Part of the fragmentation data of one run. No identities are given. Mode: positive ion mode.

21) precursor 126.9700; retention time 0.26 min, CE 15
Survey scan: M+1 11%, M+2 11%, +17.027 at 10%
- over 50%: 109.6265 125.1162

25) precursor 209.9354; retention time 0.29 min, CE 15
- over 50%: 103.0537 114.9352 118.9196 132.9002 134.8954 149.9029 150.9146 155.8115 158.9143 166.1010 167.9128 175.0131 202.9724 203.7797

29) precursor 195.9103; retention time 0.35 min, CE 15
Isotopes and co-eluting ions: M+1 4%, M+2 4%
- over 50%: 117.0938 118.9196 124.9599 136.9007 138.9609 152.0124
- 20 to 50%: 142.0590

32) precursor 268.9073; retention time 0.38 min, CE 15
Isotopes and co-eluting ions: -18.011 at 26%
- over 50%: 149.9039 150.9101 153.9157 210.8735
- 20 to 50%: 180.9218 183.2290 192.8679 193.9858 210.9177 212.8672 226.9246

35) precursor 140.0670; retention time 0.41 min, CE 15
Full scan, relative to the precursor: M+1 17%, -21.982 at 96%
- over 50%: 117.5176 119.6016
- 20 to 50%: 122.8269 126.2622

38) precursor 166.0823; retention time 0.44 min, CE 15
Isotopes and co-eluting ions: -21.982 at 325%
- over 50%: 104.0495 166.0800
- 20 to 50%: 121.0984 125.0882

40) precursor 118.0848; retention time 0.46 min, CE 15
- over 50%: 107.7127 108.0301 114.3251 115.7873

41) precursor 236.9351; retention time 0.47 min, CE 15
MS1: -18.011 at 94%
- over 50%: 132.9021 133.9112 148.9180 149.9046
- 20 to 50%: 133.9024 150.9079 151.1751 151.9186 152.9060 164.9863 175.0770 200.9567 213.9177
- 5 to 20%: 134.9108

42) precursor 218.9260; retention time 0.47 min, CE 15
- over 50%: 136.9293 163.9554
- 20 to 50%: 115.9767 131.0438 133.8983

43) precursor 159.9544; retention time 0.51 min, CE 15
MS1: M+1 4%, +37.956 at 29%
- over 50%: 105.0326

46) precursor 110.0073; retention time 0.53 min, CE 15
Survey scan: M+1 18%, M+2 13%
- over 50%: 100.3545 101.4973 105.3666
- 20 to 50%: 102.5077

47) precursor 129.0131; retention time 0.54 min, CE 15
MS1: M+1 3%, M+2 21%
- over 50%: 112.9240 122.6036
- 20 to 50%: 112.9198 114.9188

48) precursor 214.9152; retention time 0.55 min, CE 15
- over 50%: 140.9152
- 20 to 50%: 108.9611 112.9210 158.9260
- 5 to 20%: 109.9609 114.9535 124.9405 125.9415 142.9496 154.9650 158.9621 168.0284 173.1325 198.9367

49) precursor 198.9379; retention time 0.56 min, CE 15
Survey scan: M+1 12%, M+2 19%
- over 50%: 108.9577 114.9586 140.9164 198.9364
- 20 to 50%: 112.9197 112.9243 128.8922 138.9550 144.9452 155.0411 160.9012 180.9610 182.9597 184.9548

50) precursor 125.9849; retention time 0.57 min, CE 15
- over 50%: 101.0166

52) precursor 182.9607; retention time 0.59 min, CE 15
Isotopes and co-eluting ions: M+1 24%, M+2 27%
- over 50%: 103.8911 104.1049 104.9203 107.1118 115.0665 122.0168 129.1703 132.9344 135.0128 144.9835 150.0954 158.0231 162.9351 173.1223

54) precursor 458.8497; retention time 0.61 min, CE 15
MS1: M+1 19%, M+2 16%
- over 50%: 180.8927 322.8224
- 20 to 50%: 196.8651
- 5 to 20%: 164.9199 186.9108 196.8741 202.8840 306.8474 324.8133 324.8205 338.7953 344.8098
- up to 5%: 182.8918 198.8631

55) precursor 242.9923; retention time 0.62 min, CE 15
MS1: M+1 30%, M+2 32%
- over 50%: 186.9129
- 20 to 50%: 110.0711 158.8958 158.9063 164.9251
- 5 to 20%: 138.0558

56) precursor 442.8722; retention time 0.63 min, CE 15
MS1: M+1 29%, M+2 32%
- over 50%: 180.8929 180.9023 186.9088 196.8759
- 20 to 50%: 164.9265 196.8660 198.8652 202.8815 202.8881 304.8314 306.8282 322.8356 338.7902 338.8058

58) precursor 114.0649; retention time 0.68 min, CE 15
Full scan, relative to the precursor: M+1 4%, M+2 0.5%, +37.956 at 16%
- over 50%: 114.0642
- 5 to 20%: 103.9190 105.9090 108.9170 111.0975 111.8844
- up to 5%: 101.9985 102.0292 103.0248 104.0614 105.8688 109.8800 109.9734 111.1431

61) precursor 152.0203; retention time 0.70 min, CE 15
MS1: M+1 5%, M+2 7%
- over 50%: 135.0580
- 20 to 50%: 136.0402

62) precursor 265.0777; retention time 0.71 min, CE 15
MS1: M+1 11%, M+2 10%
- over 50%: 102.0553 110.0702 118.9982 133.0866 136.0478 136.9314 156.0708 205.0557 227.1254 246.0306
- 20 to 50%: 114.0660 166.9257 171.0379 205.9742

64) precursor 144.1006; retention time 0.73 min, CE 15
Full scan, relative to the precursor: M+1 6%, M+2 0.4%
- over 50%: 144.1005
- up to 5%: 102.0534 128.0699

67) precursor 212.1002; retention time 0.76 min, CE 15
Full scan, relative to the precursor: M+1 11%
- over 50%: 124.0842
- 20 to 50%: 109.0745 124.0887 148.0881 170.0877 170.9836 176.0323
- 5 to 20%: 107.0604 116.0710 117.0498 122.0826 148.0799 155.0812 167.0442

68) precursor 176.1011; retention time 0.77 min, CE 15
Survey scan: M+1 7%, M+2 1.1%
- over 50%: 108.0440
- 5 to 20%: 106.0642 110.0318 110.0560 117.0579 118.0632 134.0920 135.0531 139.0025 148.0731 150.0898 157.1069 160.1151 163.0586

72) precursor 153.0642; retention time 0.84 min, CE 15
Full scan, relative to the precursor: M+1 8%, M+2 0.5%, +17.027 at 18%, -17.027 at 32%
- over 50%: 153.0645
- 5 to 20%: 109.0446 109.9573 110.0329 112.0496 113.9738 114.0994 127.0542 129.0583 135.0289 136.0148 136.0402 137.0452 139.0603

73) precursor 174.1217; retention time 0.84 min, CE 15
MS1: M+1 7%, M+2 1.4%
- over 50%: 130.0640
- 20 to 50%: 118.9212 121.0373 128.0607 132.0471 158.0957 159.0668
- 5 to 20%: 131.0686

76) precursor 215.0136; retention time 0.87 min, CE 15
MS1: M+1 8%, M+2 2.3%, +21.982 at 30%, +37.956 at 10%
- over 50%: 118.9211 136.9289 139.0005 215.0155
- 20 to 50%: 124.0770 125.9489 140.1131 146.0870 153.9783 155.8634 157.0943 160.0947 161.8846 165.1576

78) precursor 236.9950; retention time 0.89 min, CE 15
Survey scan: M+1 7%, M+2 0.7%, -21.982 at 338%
- over 50%: 110.0320 150.0881
- 20 to 50%: 100.0478 106.9822 111.0279 129.9957 133.0491 137.9974 147.0632 154.9058 168.0860 178.0708 206.0501 223.2841

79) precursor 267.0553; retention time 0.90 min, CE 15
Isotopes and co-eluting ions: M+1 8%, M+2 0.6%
- over 50%: 102.9277 110.0718 116.0159 122.0253 124.9898 136.0601 140.0147 191.0317 223.1130 224.1395
- 20 to 50%: 106.0643 156.0739 169.8695 178.0621

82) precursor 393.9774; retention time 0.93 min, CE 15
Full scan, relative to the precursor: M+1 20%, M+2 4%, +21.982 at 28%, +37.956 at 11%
- over 50%: 145.9708 201.9516
- 20 to 50%: 129.9700 130.0419 131.9493 155.9480 165.9976 177.0665 178.0049 195.7823 277.0414 277.9396 332.1790 382.4236

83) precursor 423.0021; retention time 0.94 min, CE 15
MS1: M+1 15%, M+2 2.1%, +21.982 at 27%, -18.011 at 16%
- over 50%: 124.9897
- 20 to 50%: 168.9799
- 5 to 20%: 105.0000 118.9178 126.9700 143.0009 150.9691 151.0605 156.9792 157.0580 186.9848 186.9915 188.1036 219.0324

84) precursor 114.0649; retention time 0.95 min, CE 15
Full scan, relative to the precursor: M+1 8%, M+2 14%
- over 50%: 114.0654

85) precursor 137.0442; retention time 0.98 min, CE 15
- over 50%: 137.0449
- 20 to 50%: 110.0372 123.0547
- 5 to 20%: 112.0192 117.0539 121.0405 123.0258

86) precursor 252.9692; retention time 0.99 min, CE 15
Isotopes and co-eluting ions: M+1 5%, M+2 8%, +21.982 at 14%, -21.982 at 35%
- over 50%: 162.0768
- 20 to 50%: 114.0634 136.0582 148.0750 151.9636 152.9018 156.0523 156.1336 160.0745 188.0531 190.9835 210.1149
- 5 to 20%: 135.0606 136.0823

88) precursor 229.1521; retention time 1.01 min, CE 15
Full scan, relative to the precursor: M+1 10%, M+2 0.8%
- over 50%: 142.0847 229.1519
- 5 to 20%: 114.0541 114.0906 143.0874
- up to 5%: 116.0704 124.0762 126.0904

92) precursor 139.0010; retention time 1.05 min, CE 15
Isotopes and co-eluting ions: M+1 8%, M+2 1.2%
- over 50%: 112.0381 115.0501 121.0456 128.0053

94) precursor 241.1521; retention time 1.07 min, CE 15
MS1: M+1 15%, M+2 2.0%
- over 50%: 241.1526
- 5 to 20%: 165.0634 196.0954
- up to 5%: 116.0689 120.0409 139.0659 143.0399 150.0539 164.0613 166.0719 178.0468 180.0873 198.1001 238.0694

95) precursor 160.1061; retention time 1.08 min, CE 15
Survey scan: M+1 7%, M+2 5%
- over 50%: 100.0749 103.0519 120.0816 132.0801 135.0632
- 20 to 50%: 102.9236 109.9299 119.0271 120.0764 134.0565 147.0299 160.1065

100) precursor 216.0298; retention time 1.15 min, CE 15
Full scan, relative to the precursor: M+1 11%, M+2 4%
- over 50%: 136.0747
- 20 to 50%: 112.9624 132.0054 136.9279 148.0569 160.0749 201.0444 212.0327
- 5 to 20%: 107.0679 131.8993 142.0317 148.0612 154.0651 206.8362

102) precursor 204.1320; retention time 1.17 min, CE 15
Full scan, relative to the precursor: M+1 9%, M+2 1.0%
- over 50%: 119.0341 123.0792 133.0743 136.0067 143.0894 154.0637 158.1240 160.0912 163.0855 166.9433 186.0531 188.1011 191.0550 202.0852

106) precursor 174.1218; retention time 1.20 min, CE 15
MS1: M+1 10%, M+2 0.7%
- over 50%: 130.0650 152.1989 174.1188 174.1228
- 20 to 50%: 102.0902 102.9215 105.0360 108.0598 114.0653 120.1282 154.2029 156.9595

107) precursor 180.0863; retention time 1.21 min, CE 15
- over 50%: 180.0859
- 20 to 50%: 136.0712 149.0473 151.0589 163.0625 166.8790 176.9092
- 5 to 20%: 107.0724 108.0430 120.0209 138.9603 148.0724 162.0740 167.0440

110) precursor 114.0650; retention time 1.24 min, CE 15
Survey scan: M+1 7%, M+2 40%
- over 50%: 113.0255

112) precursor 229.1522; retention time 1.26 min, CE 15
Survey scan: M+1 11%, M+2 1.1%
- over 50%: 142.0851 229.1523
- 5 to 20%: 143.0885
- up to 5%: 110.9163 114.0547 114.0904 116.0697 124.0731 126.0904 132.9028 133.0999 144.0950 170.0793

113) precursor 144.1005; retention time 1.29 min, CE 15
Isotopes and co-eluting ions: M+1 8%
- over 50%: 144.1002
- up to 5%: 108.9623 112.1222 125.1075 140.0887

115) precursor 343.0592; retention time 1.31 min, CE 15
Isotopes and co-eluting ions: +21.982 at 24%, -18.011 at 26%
- over 50%: 118.9198 124.0746 153.9557 164.0436 172.9261 180.0978 189.0654 197.0722 208.0376 209.9723 253.9529 254.9372 291.0087 306.8681

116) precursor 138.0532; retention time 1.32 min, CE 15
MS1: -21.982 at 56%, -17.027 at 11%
- over 50%: 138.0538
- 20 to 50%: 103.0055 126.0454

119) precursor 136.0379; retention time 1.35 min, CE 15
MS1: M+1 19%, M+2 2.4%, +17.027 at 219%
- over 50%: 119.0324
- 5 to 20%: 110.0353 112.0714

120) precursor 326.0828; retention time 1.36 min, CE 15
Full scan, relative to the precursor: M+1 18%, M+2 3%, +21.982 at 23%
- over 50%: 150.0533
- 20 to 50%: 136.0602
- 5 to 20%: 122.0586 132.0420 133.0273 151.0567
- up to 5%: 105.0332 119.0340 121.0278 204.0825 244.1318 326.0841

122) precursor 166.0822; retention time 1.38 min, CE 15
- over 50%: 120.0791
- 20 to 50%: 100.0763 103.0523 110.0355 120.0853 123.0665 124.0888 136.0353 137.0568 141.0402 148.0377 151.0293 152.0075 166.0853

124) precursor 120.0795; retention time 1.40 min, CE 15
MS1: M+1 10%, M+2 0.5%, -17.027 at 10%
- over 50%: 120.0784
- 20 to 50%: 103.0448 103.0541 104.0577 118.0656

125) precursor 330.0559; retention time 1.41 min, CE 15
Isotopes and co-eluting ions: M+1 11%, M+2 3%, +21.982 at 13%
- over 50%: 136.0606
- 5 to 20%: 100.0743 119.0337 125.0748 136.9961 137.0639 137.9820 180.9525 189.0438 202.0682 231.8582 257.9471 313.0500 330.0591

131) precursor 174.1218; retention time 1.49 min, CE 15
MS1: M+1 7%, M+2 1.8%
- over 50%: 132.0413 133.0488 147.0624
- 20 to 50%: 118.0628 118.9197 125.0666 130.0647 132.0801 134.0585 143.9880 147.0913 148.0724 160.0772 174.1216

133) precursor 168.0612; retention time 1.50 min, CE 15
- over 50%: 103.0512 104.0571 120.0808 121.0829
- 20 to 50%: 141.0377 148.1228 149.0393 152.0050 152.0137 166.2015
- 5 to 20%: 126.0295 156.0602

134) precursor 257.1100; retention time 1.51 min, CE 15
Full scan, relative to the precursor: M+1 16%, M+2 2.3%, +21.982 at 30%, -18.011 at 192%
- over 50%: 108.0439 125.0685 240.0809 257.1117
- 20 to 50%: 240.0882
- 5 to 20%: 102.9432 109.0521 114.0643 121.0255 126.0789 155.0487 162.0547 240.0753 241.0860

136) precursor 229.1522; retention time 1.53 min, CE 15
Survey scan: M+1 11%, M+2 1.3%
- over 50%: 142.0851 229.1522
- 5 to 20%: 121.0640 143.0880
- up to 5%: 114.0503 114.0868 114.0918 116.0694 124.0741 126.0892

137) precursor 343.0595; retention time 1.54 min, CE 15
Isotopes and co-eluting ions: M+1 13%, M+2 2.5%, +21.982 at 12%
- over 50%: 108.0407 128.9642 136.9273 137.0614 137.9870 152.0723 199.0195 212.8699 218.9238 240.0817 280.1364 317.7388 317.9257 323.2478

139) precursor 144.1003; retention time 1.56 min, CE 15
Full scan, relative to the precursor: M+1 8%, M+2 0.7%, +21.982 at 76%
- over 50%: 144.1007
- 5 to 20%: 113.0197 119.0360 130.0635 132.0815

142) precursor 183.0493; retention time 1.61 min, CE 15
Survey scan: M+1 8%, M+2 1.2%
- over 50%: 126.0282 155.0541 183.0497
- 5 to 20%: 109.0060 123.8776 128.0429 131.0676 136.1389 138.0281 147.0917 149.8354 165.0389 168.0237 178.9995

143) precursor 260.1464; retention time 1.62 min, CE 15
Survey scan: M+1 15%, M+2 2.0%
- over 50%: 101.0248 122.0263 144.1026 260.1463
- 20 to 50%: 116.0478 119.0492 120.9975 130.0010 142.0627 143.0127 164.8910 167.0704 173.0896 214.2700

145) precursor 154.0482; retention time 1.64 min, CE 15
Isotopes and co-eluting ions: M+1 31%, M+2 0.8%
- over 50%: 110.0601 130.0653 154.0479
- 20 to 50%: 108.0198 108.0439 123.0058 136.0138 136.0380 139.0033

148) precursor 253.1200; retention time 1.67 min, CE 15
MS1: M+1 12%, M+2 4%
- over 50%: 117.0470 159.0675 167.1161 195.1106
- 20 to 50%: 125.0718
- 5 to 20%: 100.0691 119.0423 122.0956 126.0727 149.1068 160.0699 192.0632 194.1266 196.1128

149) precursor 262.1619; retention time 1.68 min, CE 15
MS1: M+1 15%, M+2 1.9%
- over 50%: 144.1003 262.1620
- 20 to 50%: 145.0484
- 5 to 20%: 111.0505 127.8806 134.0595 136.0480 173.9911 176.0671 185.0775 199.0898 204.0998 204.1214 219.0750

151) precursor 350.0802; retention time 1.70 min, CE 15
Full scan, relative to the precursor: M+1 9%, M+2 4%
- over 50%: 111.0755 147.0521 157.0772 159.9278 160.9881 176.0033 219.0724 225.0675 233.0662 265.8817
- 20 to 50%: 129.0733 156.9842 172.0061 288.1821

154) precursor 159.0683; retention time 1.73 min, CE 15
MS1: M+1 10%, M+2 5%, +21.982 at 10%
- over 50%: 100.0741 106.0666 111.0534 116.0530 117.9921 119.0653 128.9283 130.0609 133.0742
- 20 to 50%: 117.0454 120.0424 130.8999 132.0575 147.0882

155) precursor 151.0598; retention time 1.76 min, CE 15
- over 50%: 110.0337 151.0598
- 5 to 20%: 106.0249 108.0175 108.0452 108.0544 108.0793 121.0511 127.0525 133.0562
- up to 5%: 111.0907 120.0193 126.0446 145.0636

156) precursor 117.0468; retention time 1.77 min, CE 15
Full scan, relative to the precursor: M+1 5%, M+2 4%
- over 50%: 103.0529
- 5 to 20%: 101.0406 102.0449 104.0553

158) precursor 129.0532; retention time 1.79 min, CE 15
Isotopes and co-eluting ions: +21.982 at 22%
- over 50%: 104.0462 117.0608
- 20 to 50%: 103.0527 115.0509

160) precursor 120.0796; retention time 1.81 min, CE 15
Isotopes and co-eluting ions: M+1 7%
- over 50%: 103.0532 120.0791
- 5 to 20%: 104.0563 118.0648
- up to 5%: 102.0464 105.0579 105.0628

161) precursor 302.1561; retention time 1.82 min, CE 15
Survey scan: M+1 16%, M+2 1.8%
- over 50%: 113.0594 127.0364 197.0775
- 20 to 50%: 103.0537 116.0491 117.0560 123.0431 134.0602 144.1026 209.0699 223.9894 286.1060 294.1742 302.1527

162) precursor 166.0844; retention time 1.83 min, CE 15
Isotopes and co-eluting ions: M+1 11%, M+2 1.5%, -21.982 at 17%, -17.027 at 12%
- over 50%: 103.0530 120.0798
- 5 to 20%: 104.0572 121.0837
- up to 5%: 106.0629 107.0854 113.9859 121.0767 122.0164 123.0462 123.0539 149.0453 149.1156 150.1164

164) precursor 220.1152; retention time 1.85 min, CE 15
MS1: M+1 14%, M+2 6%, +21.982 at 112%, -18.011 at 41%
- over 50%: 130.0640 132.0428 158.0579
- 5 to 20%: 103.0538 104.0489 120.0798 131.0656 133.0463 156.0675 157.0719 157.0767 175.0847
- up to 5%: 128.0640 159.0611

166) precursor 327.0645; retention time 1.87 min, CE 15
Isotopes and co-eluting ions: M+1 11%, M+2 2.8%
- over 50%: 136.0381
- 5 to 20%: 108.0426 124.0763 130.0649 138.0552 151.0350 170.0573
- up to 5%: 120.0445 166.0448 199.0189 214.0493 222.1042 241.9285 269.1466

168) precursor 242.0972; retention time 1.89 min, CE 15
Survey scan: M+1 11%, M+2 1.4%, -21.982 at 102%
- over 50%: 164.0678
- 20 to 50%: 114.0658 119.0481 138.0907 146.0564 149.0473 185.0711 224.0863 224.0954
- 5 to 20%: 106.0632 129.0692 144.0417 197.0659 225.1539

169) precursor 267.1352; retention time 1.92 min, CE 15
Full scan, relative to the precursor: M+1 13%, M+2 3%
- over 50%: 110.0940 123.0689 148.1111 152.0156 162.0075 164.1037 165.0669 173.9537 204.1128 209.0834 223.0704
- 20 to 50%: 134.0937 136.0595 170.0568

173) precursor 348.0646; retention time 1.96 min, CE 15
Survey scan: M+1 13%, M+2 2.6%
- over 50%: 172.0352
- 20 to 50%: 176.0692
- 5 to 20%: 104.0471 110.0697 125.1124 132.0430 133.0464 162.9671 193.0490 199.0185 267.1132 312.1046 348.0605 348.0681

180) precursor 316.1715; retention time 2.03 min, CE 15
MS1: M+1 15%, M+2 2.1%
- over 50%: 261.1279 316.1704
- 20 to 50%: 109.0632 137.0585
- 5 to 20%: 105.0689 120.0787 155.0671 159.0749 167.0141 186.0896 196.0722 203.0501 216.1232 299.1062

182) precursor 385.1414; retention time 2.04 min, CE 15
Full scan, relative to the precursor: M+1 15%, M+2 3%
- over 50%: 209.1137
- 20 to 50%: 167.0018 208.0942 211.1296 227.0206 385.1409
- 5 to 20%: 141.0218 147.0901 151.0390 153.0209 154.0844 164.9865 210.1225 315.8666

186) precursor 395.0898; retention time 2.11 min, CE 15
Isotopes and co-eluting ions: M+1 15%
- over 50%: 127.0586 142.0741 156.0581 189.9695 201.1626 212.0638 216.9170 217.9829 218.0763 219.0621 219.1145 220.0635 221.0811 223.0692

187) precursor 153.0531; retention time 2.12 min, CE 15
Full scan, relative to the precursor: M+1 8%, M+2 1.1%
- over 50%: 126.0912 127.0896 127.1143 130.0615 136.1611 151.0538

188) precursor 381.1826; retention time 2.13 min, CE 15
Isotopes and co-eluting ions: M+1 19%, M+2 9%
- over 50%: 202.9996 207.0958 209.1127
- 20 to 50%: 208.0946
- 5 to 20%: 123.1186 137.0210 184.9890 205.0765 205.0838 206.0736 206.0791 207.0651 208.1015 221.0092

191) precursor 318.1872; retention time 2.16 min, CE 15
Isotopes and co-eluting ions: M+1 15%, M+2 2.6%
- over 50%: 139.0740 318.1866
- 20 to 50%: 111.0799 144.0995 157.0834
- 5 to 20%: 103.0537 118.0647 121.0630 143.0675 144.1045 226.0227 241.0434 241.1020 241.1081

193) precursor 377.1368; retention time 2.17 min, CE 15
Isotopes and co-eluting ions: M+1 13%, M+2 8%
- over 50%: 377.1369
- 20 to 50%: 172.0854 198.0639 243.0850 319.1317
- 5 to 20%: 118.0630 145.0745 159.0924 188.0681 199.0681 244.0878 261.1302 335.9156
- up to 5%: 146.0568

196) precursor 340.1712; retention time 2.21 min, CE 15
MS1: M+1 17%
- over 50%: 137.0584
- 5 to 20%: 122.0360 138.0614 179.0683 340.1734
- up to 5%: 107.0861 144.1021 229.1517

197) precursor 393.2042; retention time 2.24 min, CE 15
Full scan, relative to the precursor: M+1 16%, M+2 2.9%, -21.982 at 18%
- over 50%: 219.0598
- 5 to 20%: 103.0535 107.0854 137.0586 141.0161 163.0712 181.0118 199.0216 220.0627 221.0794 235.0251 244.1297 393.1990 393.2079

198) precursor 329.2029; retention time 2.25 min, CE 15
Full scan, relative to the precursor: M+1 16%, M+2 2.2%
- over 50%: 105.0693 123.0787
- 20 to 50%: 151.0742
- 5 to 20%: 103.0548 109.0641 124.0800 144.1009 153.0224 155.0694 168.1019 169.0856 175.0860 242.0920 253.1027

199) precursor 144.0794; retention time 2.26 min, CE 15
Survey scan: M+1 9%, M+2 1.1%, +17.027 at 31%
- over 50%: 105.0673 115.0546 117.0567 127.0527 131.0706 144.0782
- 20 to 50%: 133.0868

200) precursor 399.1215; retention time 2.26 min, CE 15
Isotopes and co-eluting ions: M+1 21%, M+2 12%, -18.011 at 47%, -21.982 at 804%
- over 50%: 225.1043 225.1102
- 20 to 50%: 103.0372 181.0816 207.0940 208.9917 213.1219 296.0741 322.1530 355.0911
- 5 to 20%: 146.1082 179.0903 219.0958 318.0096

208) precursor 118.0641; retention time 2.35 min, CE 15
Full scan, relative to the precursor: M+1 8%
- over 50%: 118.0633
- 5 to 20%: 103.0410 104.0313 114.0111 115.0853 115.0993
- up to 5%: 108.0067 111.8895

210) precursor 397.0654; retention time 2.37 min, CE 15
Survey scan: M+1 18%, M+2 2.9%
- over 50%: 174.0209
- 20 to 50%: 218.0134
- 5 to 20%: 135.1150 144.9936 145.0141 147.0100 147.0889 156.0991 171.0920 192.0303 206.1182 221.0793 225.1096 280.0461

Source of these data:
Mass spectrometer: Waters SYNAPT G2-S
